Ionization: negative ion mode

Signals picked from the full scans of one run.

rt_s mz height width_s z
1158 141.974 1.6e5 28 -
1158 74.968 1.5e5 29 -
1158 97.984 1.4e5 29 -
1158 114.981 6.1e4 26 -
1158 620.652 5.5e4 22 -
1160 458.757 8.2e4 23 -
1160 596.670 8.0e4 20 -
1160 240.858 5.6e4 17 -
1160 336.819 3.7e5 20 1
1160 119.002 2.2e5 28 -
1160 294.827 2.0e5 20 -
1160 436.775 1.2e5 17 -
1160 298.862 8.6e4 15 -
1160 260.906 6.9e4 20 -
1160 98.949 6.0e4 15 -
1160 210.882 4.6e4 22 -
1160 598.668 4.5e4 25 -
1161 432.739 5.1e4 21 -
1162 111.009 3.4e5 9 -
1162 374.775 3.3e5 20 -
1162 496.713 2.3e5 23 1
1162 376.773 1.2e5 20 -
1162 474.731 5.7e4 20 -
1162 552.678 5.0e4 21 -
1162 196.927 4.0e4 25 -
1163 756.569 4.4e4 20 1
1163 636.626 4.2e4 22 -
1165 99.009 3.5e5 5 -
1165 430.741 1.2e5 20 -
1165 498.711 9.3e4 23 -
1166 512.686 8.7e4 20 -
1166 514.685 5.0e4 20 -
1166 156.940 4.1e4 42 -
1166 878.508 4.0e4 26 -
1168 634.628 7.0e4 20 1
1169 94.993 2.2e5 43 -
1171 99.009 3.9e5 8 -
1174 326.853 4.9e5 3 -
1174 432.817 4.1e5 3 -
1174 366.846 3.9e5 3 -
1174 448.791 1.9e5 3 -
1174 488.784 1.2e5 4 -
1174 328.850 7.8e4 3 -
1174 570.731 4.6e4 3 -
1174 450.789 4.0e4 5 -
1176 99.009 3.4e5 6 -
1176 118.958 2.4e5 12 -
1183 99.009 3.8e5 8 -
1185 504.757 5.6e4 19 -
1193 99.009 4.3e5 11 -
